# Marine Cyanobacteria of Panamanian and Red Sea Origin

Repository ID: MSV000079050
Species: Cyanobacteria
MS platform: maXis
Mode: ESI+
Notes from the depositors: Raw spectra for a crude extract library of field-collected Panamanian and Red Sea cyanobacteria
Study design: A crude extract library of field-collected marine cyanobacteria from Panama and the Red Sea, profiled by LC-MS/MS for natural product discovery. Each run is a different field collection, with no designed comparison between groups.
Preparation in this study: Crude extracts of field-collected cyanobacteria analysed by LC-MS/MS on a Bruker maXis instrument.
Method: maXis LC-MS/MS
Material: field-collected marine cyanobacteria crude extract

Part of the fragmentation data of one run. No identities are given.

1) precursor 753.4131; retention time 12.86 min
{709.382, 100}
{711.380, 90}
{710.384, 75}
{712.382, 42}
{749.513, 12}
{713.384, 12}
{750.515, 11}
{693.348, 8}
{695.350, 4}
{694.350, 4}
{751.527, 3}
{714.387, 3}
{696.353, 3}
{251.089, 2}

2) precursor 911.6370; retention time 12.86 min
{911.631, 100}
{477.316, 30}
{416.228, 20}
{387.230, 19}
{415.224, 18}
{388.240, 17}
{400.169, 16}
{573.404, 15}
{572.393, 14}
{369.212, 13}
{605.279, 11}
{748.510, 11}
{281.180, 11}
{418.184, 10}

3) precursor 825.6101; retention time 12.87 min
{334.165, 100}
{825.599, 95}
{770.554, 82}
{658.424, 43}
{288.158, 38}
{486.355, 37}
{260.159, 33}
{306.166, 28}
{374.161, 27}
{768.533, 27}
{270.150, 25}
{656.411, 24}
{823.543, 24}
{328.153, 24}

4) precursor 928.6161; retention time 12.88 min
{928.613, 100}
{868.589, 14}
{372.181, 14}
{925.653, 11}
{390.190, 9}
{344.188, 9}
{869.603, 7}
{308.169, 7}
{326.171, 7}
{565.276, 6}
{756.459, 5}
{391.193, 5}
{336.164, 5}
{354.166, 5}

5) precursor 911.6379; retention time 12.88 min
{911.631, 100}
{477.320, 49}
{572.388, 33}
{415.223, 25}
{478.319, 18}
{251.093, 17}
{387.229, 16}
{433.231, 15}
{744.528, 15}
{397.225, 15}
{416.231, 14}
{166.065, 13}
{330.168, 12}
{434.230, 12}

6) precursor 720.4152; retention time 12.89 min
{633.307, 100}
{559.268, 65}
{634.311, 29}
{560.269, 19}
{587.264, 16}
{635.308, 12}
{269.099, 12}
{381.222, 8}
{251.091, 8}
{561.278, 8}
{308.149, 8}
{390.246, 8}
{438.287, 7}
{478.284, 7}

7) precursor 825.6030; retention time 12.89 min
{825.600, 100}
{770.553, 76}
{477.319, 37}
{334.165, 31}
{658.423, 21}
{316.154, 20}
{374.159, 19}
{332.161, 18}
{288.159, 17}
{657.410, 17}
{295.115, 17}
{317.224, 16}
{823.563, 16}
{598.409, 15}

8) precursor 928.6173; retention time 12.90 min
{928.614, 100}
{390.191, 15}
{372.181, 15}
{326.177, 12}
{344.184, 11}
{868.588, 11}
{373.186, 6}
{354.170, 6}
{869.597, 6}
{925.641, 5}
{756.466, 5}
{391.195, 5}
{696.440, 4}
{870.617, 4}

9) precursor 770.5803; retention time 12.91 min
{770.575, 100}
{663.408, 49}
{146.117, 40}
{768.562, 22}
{767.606, 21}
{768.618, 21}
{307.079, 20}
{381.163, 19}
{233.087, 17}
{269.102, 16}
{245.082, 16}
{251.091, 15}
{645.393, 14}
{263.093, 13}

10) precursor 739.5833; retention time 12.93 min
{269.102, 100}
{308.148, 87}
{684.519, 81}
{572.391, 76}
{632.409, 62}
{290.137, 59}
{280.150, 52}
{381.226, 48}
{630.398, 40}
{233.083, 39}
{262.145, 38}
{216.139, 37}
{306.134, 36}
{251.090, 36}

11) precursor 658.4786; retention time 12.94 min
{404.224, 100}
{390.246, 77}
{656.484, 56}
{391.249, 48}
{372.198, 38}
{166.070, 35}
{354.186, 26}
{208.077, 25}
{544.355, 24}
{388.228, 23}
{386.215, 21}
{477.324, 20}
{549.338, 20}
{308.156, 19}

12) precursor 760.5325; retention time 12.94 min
{760.535, 100}
{757.566, 32}
{758.580, 16}
{756.556, 13}
{364.167, 13}
{548.391, 12}
{436.269, 10}
{567.306, 10}
{153.059, 9}
{344.179, 9}
{590.427, 9}
{635.296, 9}
{411.756, 9}
{648.413, 9}

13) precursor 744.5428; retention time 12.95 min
{744.538, 100}
{251.092, 46}
{269.102, 33}
{233.082, 20}
{308.149, 14}
{742.523, 14}
{684.516, 14}
{687.481, 14}
{572.393, 13}
{575.357, 10}
{632.413, 10}
{205.086, 10}
{187.074, 9}
{709.378, 9}

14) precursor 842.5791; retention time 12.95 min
{842.574, 100}
{346.166, 18}
{782.552, 12}
{318.170, 11}
{503.245, 11}
{565.244, 10}
{300.159, 8}
{364.175, 7}
{730.447, 7}
{670.425, 6}
{347.169, 6}
{783.560, 6}
{328.157, 6}
{282.145, 6}

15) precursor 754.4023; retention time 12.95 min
{711.379, 100}
{710.383, 64}
{709.379, 56}
{712.383, 51}
{713.386, 17}
{633.307, 14}
{559.264, 10}
{307.077, 8}
{751.526, 8}
{634.304, 8}
{750.518, 8}
{325.091, 7}
{560.269, 7}
{261.073, 6}

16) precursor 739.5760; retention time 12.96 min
{308.149, 100}
{684.515, 96}
{632.412, 56}
{572.389, 52}
{575.424, 52}
{262.143, 51}
{630.397, 46}
{290.137, 42}
{251.091, 41}
{234.145, 34}
{306.133, 28}
{570.381, 27}
{311.113, 23}
{631.397, 23}

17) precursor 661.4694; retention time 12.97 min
{661.466, 100}
{549.340, 17}
{225.077, 7}
{437.215, 7}
{550.344, 5}
{179.071, 4}
{377.195, 4}
{197.082, 3}
{390.248, 3}
{207.063, 3}
{658.497, 2}
{404.226, 2}
{659.464, 2}
{438.217, 2}

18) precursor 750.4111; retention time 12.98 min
{747.502, 100}
{709.380, 83}
{251.092, 57}
{748.508, 55}
{710.384, 48}
{711.381, 46}
{205.085, 15}
{252.094, 14}
{712.382, 13}
{269.101, 12}
{746.543, 8}
{233.082, 8}
{635.379, 7}
{575.354, 7}

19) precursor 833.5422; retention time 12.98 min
{833.540, 100}
{830.577, 81}
{295.119, 68}
{277.108, 34}
{831.579, 33}
{259.098, 29}
{318.168, 24}
{334.162, 21}
{364.177, 17}
{829.590, 17}
{300.158, 14}
{249.112, 13}
{476.304, 13}
{346.164, 12}

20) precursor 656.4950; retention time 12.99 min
{225.076, 100}
{549.340, 62}
{467.336, 52}
{656.490, 41}
{179.070, 38}
{437.212, 32}
{151.075, 25}
{377.193, 22}
{197.081, 21}
{207.066, 20}
{404.227, 16}
{468.340, 14}
{544.361, 12}
{489.318, 10}

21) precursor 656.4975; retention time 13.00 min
{225.075, 100}
{549.338, 95}
{467.335, 48}
{179.069, 31}
{207.065, 30}
{197.079, 27}
{546.371, 23}
{151.075, 23}
{489.321, 22}
{601.443, 20}
{437.215, 19}
{544.356, 17}
{226.077, 15}
{377.193, 14}

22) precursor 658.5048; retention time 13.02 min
{225.077, 100}
{549.340, 49}
{601.444, 43}
{658.502, 38}
{207.065, 33}
{489.320, 31}
{656.486, 21}
{377.194, 18}
{179.070, 18}
{437.214, 15}
{161.060, 13}
{546.377, 10}
{197.081, 9}
{602.446, 9}

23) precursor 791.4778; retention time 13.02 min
{791.477, 100}
{593.274, 57}
{533.255, 30}
{594.276, 18}
{534.255, 10}
{595.281, 8}
{535.263, 7}
{732.451, 6}
{759.449, 6}
{592.264, 5}
{515.242, 5}
{731.450, 5}
{596.280, 5}
{713.450, 4}

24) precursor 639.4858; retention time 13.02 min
{225.075, 100}
{388.229, 28}
{179.070, 27}
{355.211, 23}
{226.078, 18}
{207.066, 17}
{467.333, 16}
{161.060, 14}
{356.206, 14}
{151.073, 13}
{243.086, 12}
{468.338, 11}
{264.120, 10}
{370.218, 8}

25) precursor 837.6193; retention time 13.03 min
{346.166, 100}
{782.551, 72}
{364.176, 60}
{318.171, 52}
{300.161, 47}
{783.559, 34}
{670.431, 31}
{837.608, 29}
{834.560, 29}
{328.156, 27}
{277.107, 24}
{565.244, 24}
{282.148, 22}
{730.452, 22}

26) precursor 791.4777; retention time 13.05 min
{791.474, 100}
{593.275, 52}
{533.253, 30}
{594.279, 28}
{534.256, 10}
{535.264, 9}
{731.450, 7}
{595.280, 4}
{732.448, 4}
{575.259, 3}
{773.451, 3}
{459.224, 3}
{760.446, 3}
{561.250, 3}

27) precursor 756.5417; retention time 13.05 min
{756.538, 100}
{320.149, 25}
{696.515, 14}
{584.390, 12}
{644.412, 10}
{274.145, 6}
{292.154, 6}
{321.154, 6}
{472.266, 5}
{697.521, 5}
{122.095, 5}
{585.393, 5}
{302.136, 4}
{317.171, 4}

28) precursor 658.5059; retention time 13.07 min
{658.502, 100}
{225.076, 95}
{489.318, 48}
{601.445, 41}
{207.066, 32}
{546.376, 28}
{179.071, 25}
{549.339, 25}
{377.193, 22}
{161.060, 18}
{226.079, 13}
{189.055, 13}
{602.447, 11}
{434.252, 11}

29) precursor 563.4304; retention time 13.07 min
{563.426, 100}
{561.394, 20}
{310.311, 11}
{561.487, 10}
{327.349, 8}
{451.314, 7}
{282.281, 7}
{535.305, 7}
{281.304, 7}
{461.228, 7}
{560.425, 6}

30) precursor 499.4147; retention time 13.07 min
{499.412, 100}
{497.354, 14}
{497.579, 8}

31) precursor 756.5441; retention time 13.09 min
{756.540, 100}
{320.151, 21}
{584.393, 12}
{696.517, 9}
{644.414, 6}
{274.144, 6}
{302.139, 6}
{256.133, 6}
{697.521, 5}
{585.394, 4}
{321.154, 4}
{472.268, 4}
{645.417, 3}
{292.155, 3}

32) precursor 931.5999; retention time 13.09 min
{931.592, 100}
{566.285, 96}
{565.281, 89}
{929.643, 73}
{653.296, 33}
{928.615, 30}
{567.290, 28}
{654.294, 27}
{869.616, 21}
{390.186, 16}
{845.587, 16}
{373.179, 12}
{564.364, 11}
{563.370, 11}

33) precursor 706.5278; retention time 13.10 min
{706.523, 100}
{436.271, 19}
{438.283, 18}
{439.300, 16}
{336.218, 15}
{550.407, 15}
{492.330, 13}
{594.401, 13}
{448.342, 13}
{207.061, 12}
{551.415, 12}
{493.337, 10}
{548.399, 10}
{189.128, 10}

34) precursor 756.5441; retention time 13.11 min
{756.540, 100}
{320.150, 17}
{696.518, 12}
{584.393, 11}
{644.414, 9}
{274.144, 7}
{256.134, 5}
{697.520, 5}
{302.139, 5}
{585.395, 4}
{472.269, 4}
{645.416, 4}
{321.153, 3}
{532.288, 3}

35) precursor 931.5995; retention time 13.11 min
{931.595, 100}
{565.281, 87}
{566.285, 51}
{929.640, 32}
{653.296, 26}
{567.291, 20}
{928.610, 19}
{844.592, 15}
{607.256, 12}
{845.582, 11}
{869.632, 11}
{373.184, 10}
{593.275, 10}
{372.181, 7}

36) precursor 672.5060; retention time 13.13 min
{390.247, 100}
{372.233, 36}
{391.248, 35}
{497.377, 20}
{670.510, 18}
{629.377, 16}
{358.222, 14}
{337.232, 13}
{360.232, 12}
{630.360, 11}
{388.221, 11}
{392.249, 9}
{391.300, 9}
{418.279, 9}

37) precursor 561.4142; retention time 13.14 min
{561.410, 100}
{337.163, 48}
{449.289, 42}
{310.310, 33}
{559.381, 31}
{282.278, 28}
{450.290, 18}
{225.037, 14}
{281.294, 9}
{558.492, 9}
{559.499, 8}
{558.445, 7}
{422.381, 7}
{338.164, 7}

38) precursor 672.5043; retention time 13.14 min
{390.247, 100}
{391.245, 43}
{177.086, 34}
{629.375, 31}
{670.507, 25}
{672.504, 23}
{497.375, 22}
{358.218, 19}
{630.368, 18}
{372.233, 16}
{360.230, 14}
{163.143, 12}
{357.211, 11}
{631.385, 10}

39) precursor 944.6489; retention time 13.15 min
{944.644, 100}
{942.630, 72}
{337.128, 37}
{377.123, 33}
{395.135, 28}
{887.583, 27}
{359.113, 22}
{941.642, 21}
{884.607, 21}
{421.246, 19}
{293.169, 19}
{217.105, 17}
{331.119, 16}
{146.117, 15}

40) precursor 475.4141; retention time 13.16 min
{475.413, 100}
{473.302, 8}
{473.381, 8}
{473.342, 7}
{472.362, 5}
{473.429, 4}
{473.199, 4}

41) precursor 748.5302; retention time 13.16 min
{748.528, 100}
{320.150, 98}
{146.120, 69}
{562.409, 57}
{709.383, 50}
{292.158, 45}
{274.143, 37}
{450.288, 31}
{251.092, 29}
{688.520, 27}
{233.079, 23}
{689.510, 23}
{744.537, 23}
{746.531, 22}

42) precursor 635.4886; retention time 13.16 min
{635.486, 100}
{353.224, 14}
{633.444, 11}
{207.064, 10}
{632.611, 10}
{633.540, 9}
{225.077, 8}
{633.625, 8}
{295.191, 5}
{467.335, 5}
{600.452, 4}
{201.008, 4}
{179.068, 4}
{123.083, 4}

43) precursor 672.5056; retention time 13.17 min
{670.501, 100}
{390.248, 62}
{337.237, 18}
{446.249, 17}
{558.376, 17}
{391.249, 17}
{672.514, 15}
{497.385, 12}
{358.219, 10}
{265.178, 10}
{177.088, 10}
{630.371, 9}
{559.385, 9}
{193.117, 9}

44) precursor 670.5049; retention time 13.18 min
{670.503, 100}
{558.379, 18}
{446.252, 14}
{337.235, 11}
{390.245, 10}
{372.234, 9}
{358.221, 8}
{391.247, 8}
{559.382, 8}
{177.089, 6}
{265.171, 6}
{409.284, 6}
{447.271, 6}
{428.262, 5}

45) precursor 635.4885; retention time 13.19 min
{635.486, 100}
{353.231, 21}
{225.075, 10}
{633.423, 10}
{337.198, 8}
{192.142, 7}
{311.181, 7}
{633.603, 6}
{633.541, 6}
{295.185, 5}
{467.348, 5}
{354.228, 5}
{264.266, 4}
{632.551, 4}

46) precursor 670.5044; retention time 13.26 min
{670.501, 100}
{558.376, 15}
{446.254, 7}
{199.060, 6}
{559.375, 6}
{334.121, 6}
{447.246, 4}
{392.267, 4}
{560.382, 4}
{372.229, 4}
{316.122, 4}
{390.246, 4}
{108.083, 3}
{122.096, 3}

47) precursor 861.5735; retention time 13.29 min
{861.564, 100}
{801.547, 25}
{293.101, 25}
{803.562, 23}
{311.112, 20}
{859.620, 18}
{265.104, 16}
{333.100, 15}
{858.605, 14}
{689.423, 14}
{351.108, 13}
{361.163, 12}
{309.098, 11}
{305.102, 11}

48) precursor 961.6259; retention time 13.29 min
{958.657, 100}
{961.618, 97}
{959.659, 55}
{349.127, 27}
{957.641, 16}
{406.188, 13}
{321.132, 12}
{350.131, 11}
{901.595, 10}
{902.609, 10}
{303.123, 10}
{899.635, 10}
{367.142, 8}
{898.623, 8}

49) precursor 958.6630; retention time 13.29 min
{958.657, 100}
{956.643, 52}
{349.127, 32}
{406.187, 20}
{350.136, 15}
{899.649, 12}
{331.117, 11}
{342.168, 11}
{303.119, 9}
{901.602, 9}
{898.638, 8}
{388.172, 8}
{367.137, 8}
{360.186, 8}

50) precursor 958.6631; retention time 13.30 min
{958.656, 100}
{956.640, 38}
{349.126, 26}
{901.600, 19}
{898.634, 15}
{303.122, 11}
{423.203, 10}
{367.140, 10}
{896.615, 8}
{321.132, 7}
{331.118, 7}
{257.116, 6}
{902.602, 6}
{446.173, 5}

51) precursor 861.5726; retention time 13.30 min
{861.568, 100}
{311.112, 28}
{858.609, 17}
{305.101, 16}
{333.101, 13}
{312.112, 11}
{287.096, 11}
{801.554, 11}
{803.554, 11}
{259.099, 11}
{351.108, 10}
{531.235, 10}
{293.103, 9}
{352.113, 9}

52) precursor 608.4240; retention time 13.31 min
{608.419, 100}
{605.493, 16}
{605.425, 9}
{328.188, 7}
{605.577, 5}
{606.493, 5}
{531.458, 3}
{606.415, 3}
{339.188, 3}
{138.063, 3}
{331.143, 2}

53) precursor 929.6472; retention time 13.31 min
{929.643, 100}
{565.283, 38}
{566.286, 28}
{870.628, 20}
{349.174, 15}
{869.622, 15}
{567.292, 13}
{653.300, 10}
{654.296, 8}
{563.374, 7}
{809.604, 7}
{451.247, 7}
{844.593, 7}
{479.309, 7}

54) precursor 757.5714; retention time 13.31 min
{757.567, 100}
{645.445, 14}
{515.379, 12}
{432.234, 9}
{431.255, 9}
{646.448, 7}
{516.383, 7}
{561.391, 6}
{108.081, 5}
{274.147, 4}
{515.312, 4}
{601.447, 4}
{403.258, 4}
{299.057, 4}

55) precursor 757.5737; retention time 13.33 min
{757.571, 100}
{645.442, 11}
{515.379, 9}
{431.249, 6}
{544.358, 5}
{533.312, 4}
{432.243, 3}
{516.391, 3}
{755.513, 2}
{299.060, 2}
{358.236, 2}
{543.375, 2}
{647.453, 2}
{753.554, 2}

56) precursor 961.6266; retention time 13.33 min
{961.624, 100}
{958.661, 83}
{959.667, 54}
{349.128, 37}
{901.587, 15}
{898.641, 11}
{350.135, 11}
{367.142, 10}
{331.119, 10}
{321.136, 9}
{303.121, 9}
{899.642, 8}
{789.473, 8}
{902.602, 7}

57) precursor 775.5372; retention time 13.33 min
{775.535, 100}
{663.406, 27}
{664.406, 8}
{283.081, 5}
{551.284, 4}
{719.466, 4}
{720.472, 4}
{237.112, 4}
{718.556, 4}
{219.062, 4}
{773.569, 4}
{247.064, 3}
{772.571, 3}
{265.071, 3}

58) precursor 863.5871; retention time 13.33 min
{863.585, 100}
{861.571, 57}
{311.111, 20}
{293.101, 17}
{275.091, 16}
{309.096, 16}
{801.552, 15}
{803.559, 15}
{351.111, 14}
{333.093, 11}
{367.173, 11}
{804.565, 11}
{265.104, 11}
{287.088, 10}

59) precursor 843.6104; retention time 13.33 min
{843.605, 100}
{783.584, 16}
{305.147, 12}
{761.602, 9}
{785.586, 9}
{784.587, 9}
{731.484, 7}
{565.255, 7}
{503.237, 6}
{671.471, 5}
{762.694, 5}
{498.344, 5}
{541.387, 5}
{435.285, 5}

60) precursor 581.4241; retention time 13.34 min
{581.421, 100}
{341.212, 16}
{578.444, 14}
{313.178, 11}
{579.458, 11}
{180.100, 11}
{568.511, 8}
{578.666, 8}
{553.287, 8}
{109.065, 7}
{165.097, 7}
{294.180, 7}

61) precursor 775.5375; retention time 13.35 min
{775.535, 100}
{663.408, 13}
{664.412, 8}
{265.075, 5}
{665.419, 4}
{552.283, 4}
{717.524, 3}
{715.522, 3}
{551.286, 3}
{719.475, 3}
{607.352, 3}
{589.337, 2}
{279.124, 2}
{720.472, 2}

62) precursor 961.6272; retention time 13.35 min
{961.624, 100}
{958.660, 62}
{959.665, 44}
{349.128, 32}
{331.119, 17}
{901.604, 16}
{898.639, 15}
{350.135, 12}
{367.138, 10}
{406.185, 10}
{303.125, 9}
{957.651, 7}
{405.192, 7}
{321.134, 6}

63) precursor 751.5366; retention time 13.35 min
{751.533, 100}
{495.292, 20}
{497.307, 14}
{709.379, 12}
{496.295, 7}
{313.270, 6}
{749.523, 6}
{711.378, 5}
{311.261, 5}
{498.310, 4}
{748.522, 3}
{710.392, 3}
{203.157, 3}
{431.251, 3}

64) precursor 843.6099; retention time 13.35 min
{843.610, 100}
{783.595, 13}
{761.607, 10}
{762.605, 9}
{784.591, 8}
{649.480, 7}
{601.430, 6}
{305.151, 5}
{671.467, 4}
{505.322, 4}
{297.114, 4}
{531.241, 4}
{672.463, 4}
{731.484, 4}

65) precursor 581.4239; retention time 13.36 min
{581.424, 100}
{578.448, 22}
{180.101, 19}
{579.444, 16}
{313.185, 15}
{181.112, 8}
{341.211, 8}
{241.182, 7}
{299.198, 6}
{173.093, 5}
{314.182, 5}
{294.166, 5}

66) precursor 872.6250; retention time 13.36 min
{872.622, 100}
{870.606, 32}
{323.115, 11}
{593.279, 9}
{378.153, 8}
{815.561, 8}
{816.579, 7}
{760.492, 7}
{288.156, 7}
{703.454, 7}
{342.144, 7}
{287.096, 6}
{813.658, 6}
{592.274, 6}

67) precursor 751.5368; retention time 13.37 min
{751.533, 100}
{495.293, 21}
{497.309, 10}
{496.297, 6}
{239.238, 4}
{498.307, 4}
{709.375, 4}
{311.258, 3}
{749.515, 2}
{711.378, 2}
{314.275, 2}
{313.271, 2}
{437.216, 2}
{312.263, 1}

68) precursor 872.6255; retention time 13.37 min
{872.620, 100}
{870.607, 38}
{323.115, 24}
{305.103, 12}
{815.568, 10}
{259.095, 10}
{760.496, 8}
{344.141, 7}
{420.203, 7}
{704.446, 6}
{812.601, 6}
{277.106, 6}
{816.573, 6}
{231.100, 6}

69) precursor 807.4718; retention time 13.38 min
{807.472, 100}
{609.269, 54}
{610.271, 25}
{550.250, 15}
{748.446, 12}
{549.248, 11}
{533.257, 11}
{534.266, 11}
{607.272, 11}
{647.452, 11}
{731.455, 11}
{751.532, 10}
{146.116, 10}
{592.309, 10}

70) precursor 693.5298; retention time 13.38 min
{693.529, 100}
{691.461, 20}
{411.273, 10}
{412.279, 7}
{690.503, 6}
{691.686, 6}
{311.198, 5}
{381.692, 5}
{159.085, 5}
{420.228, 4}
{460.385, 4}
{690.596, 4}
{353.233, 4}

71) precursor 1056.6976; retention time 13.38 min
{1056.690, 100}
{444.199, 15}
{629.323, 11}
{997.661, 11}
{500.296, 9}
{996.677, 9}
{427.193, 8}
{998.705, 7}
{416.200, 6}
{276.151, 6}
{398.203, 6}
{937.649, 6}
{999.697, 5}
{884.533, 5}

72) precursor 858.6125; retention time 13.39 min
{605.276, 100}
{858.605, 81}
{559.238, 78}
{531.238, 60}
{560.233, 56}
{606.279, 54}
{532.239, 39}
{237.109, 35}
{311.111, 27}
{751.531, 25}
{752.534, 25}
{515.244, 22}
{801.544, 22}
{803.570, 22}

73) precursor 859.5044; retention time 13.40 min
{859.501, 100}
{605.279, 33}
{559.235, 32}
{531.239, 24}
{751.535, 22}
{309.100, 14}
{348.148, 12}
{269.081, 12}
{607.280, 11}
{293.103, 11}
{532.238, 10}
{560.239, 10}
{561.257, 9}
{606.274, 9}

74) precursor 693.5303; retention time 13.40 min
{693.526, 100}
{411.276, 11}
{691.685, 6}
{691.462, 6}
{690.519, 4}
{626.814, 3}
{269.137, 3}
{388.223, 2}
{412.283, 2}
{140.048, 2}
{651.493, 2}
{195.100, 2}
{323.145, 2}
{369.237, 2}

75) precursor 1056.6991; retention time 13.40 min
{1056.692, 100}
{996.675, 12}
{444.203, 11}
{518.269, 8}
{997.692, 8}
{462.217, 6}
{426.187, 5}
{629.337, 5}
{998.688, 5}
{370.199, 4}
{445.217, 4}
{417.206, 4}
{630.327, 4}
{416.194, 4}

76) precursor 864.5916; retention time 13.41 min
{862.579, 100}
{864.580, 96}
{861.568, 87}
{311.114, 70}
{309.095, 51}
{293.103, 47}
{860.511, 33}
{351.113, 30}
{861.697, 29}
{265.108, 29}
{559.271, 27}
{209.084, 27}
{360.143, 25}
{691.456, 23}

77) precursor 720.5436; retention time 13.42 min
{720.541, 100}
{511.269, 36}
{608.420, 25}
{278.135, 21}
{496.291, 16}
{512.272, 14}
{497.301, 14}
{436.273, 13}
{324.145, 12}
{392.275, 10}
{609.412, 10}
{454.273, 10}
{234.149, 9}
{260.134, 9}

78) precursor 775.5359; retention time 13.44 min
{775.534, 100}
{663.406, 19}
{267.087, 17}
{265.068, 9}
{285.096, 9}
{221.079, 9}
{665.413, 9}
{717.529, 8}
{249.079, 7}
{266.075, 7}
{391.280, 6}
{497.308, 6}
{551.281, 6}
{605.400, 5}

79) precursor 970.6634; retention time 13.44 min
{970.655, 100}
{418.187, 19}
{968.697, 16}
{910.627, 11}
{738.486, 9}
{382.169, 8}
{798.514, 8}
{911.651, 8}
{400.171, 8}
{967.613, 8}
{419.182, 8}
{372.176, 7}
{329.925, 7}
{146.117, 7}

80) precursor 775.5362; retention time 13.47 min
{775.532, 100}
{267.087, 27}
{663.407, 20}
{221.081, 13}
{249.075, 11}
{265.069, 10}
{497.304, 9}
{664.409, 8}
{521.308, 7}
{717.527, 7}
{285.097, 7}
{533.273, 5}
{719.466, 5}
{605.410, 5}

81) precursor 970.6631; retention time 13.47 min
{970.659, 100}
{418.186, 19}
{910.633, 11}
{400.180, 10}
{372.180, 8}
{298.180, 5}
{419.193, 5}
{402.185, 5}
{122.099, 5}
{401.182, 5}
{911.636, 4}
{852.635, 4}
{798.529, 4}
{968.699, 4}

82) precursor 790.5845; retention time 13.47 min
{790.579, 100}
{678.460, 13}
{679.465, 9}
{548.397, 8}
{323.124, 7}
{464.262, 7}
{729.502, 7}
{549.386, 6}
{509.304, 6}
{677.475, 5}
{548.319, 5}
{297.100, 5}
{348.184, 5}
{787.582, 5}

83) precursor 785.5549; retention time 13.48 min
{785.553, 100}
{683.492, 43}
{330.182, 37}
{596.463, 33}
{258.087, 32}
{724.806, 32}
{783.502, 30}
{358.236, 29}
{376.180, 28}
{783.568, 26}
{421.267, 21}
{766.577, 21}
{782.659, 20}

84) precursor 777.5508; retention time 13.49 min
{777.547, 100}
{775.533, 98}
{267.084, 38}
{663.408, 20}
{221.081, 20}
{265.069, 16}
{249.076, 16}
{497.311, 11}
{521.307, 8}
{664.410, 7}
{285.093, 6}
{222.083, 6}
{603.392, 6}
{268.087, 6}

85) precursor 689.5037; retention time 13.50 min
{689.498, 100}
{687.518, 40}
{465.249, 15}
{149.060, 15}
{577.372, 13}
{466.242, 11}
{686.363, 10}
{579.373, 10}
{374.214, 10}
{391.250, 10}
{196.117, 9}
{251.150, 9}
{193.151, 8}
{121.066, 8}

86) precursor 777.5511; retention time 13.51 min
{777.547, 100}
{775.529, 69}
{249.076, 29}
{221.080, 24}
{267.088, 14}
{265.071, 13}
{663.409, 13}
{223.098, 11}
{378.272, 7}
{607.355, 7}
{285.096, 6}
{522.316, 6}
{247.067, 6}
{283.089, 5}

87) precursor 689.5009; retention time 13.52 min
{689.497, 100}
{578.372, 18}
{687.514, 17}
{577.372, 16}
{465.249, 13}
{686.362, 10}
{686.541, 7}
{466.253, 7}
{687.597, 6}
{353.120, 6}
{235.091, 6}
{580.365, 6}
{388.200, 5}
{629.485, 5}

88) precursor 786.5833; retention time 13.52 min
{784.565, 100}
{786.581, 93}
{677.430, 68}
{279.082, 49}
{678.451, 40}
{679.453, 29}
{566.333, 26}
{672.449, 23}
{674.454, 23}
{548.391, 20}
{729.528, 18}
{251.092, 18}
{595.424, 18}
{617.404, 17}

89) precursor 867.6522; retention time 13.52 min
{812.604, 100}
{867.647, 84}
{865.635, 83}
{362.157, 79}
{486.360, 50}
{323.117, 41}
{360.141, 36}
{810.577, 34}
{813.595, 28}
{864.609, 27}
{344.147, 25}
{760.497, 25}
{288.161, 24}
{334.166, 24}

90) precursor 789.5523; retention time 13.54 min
{789.550, 100}
{677.424, 26}
{786.583, 22}
{787.583, 16}
{279.089, 13}
{678.433, 10}
{548.394, 6}
{785.560, 5}
{565.296, 5}
{729.529, 5}
{235.096, 5}
{679.454, 4}
{348.179, 4}
{675.469, 4}

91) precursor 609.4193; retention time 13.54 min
{609.419, 100}
{354.244, 11}
{607.766, 10}
{245.231, 8}
{473.229, 8}
{151.119, 7}
{606.413, 7}
{320.200, 6}
{503.255, 6}
{606.350, 6}
{356.213, 5}
{607.439, 5}
{329.188, 5}
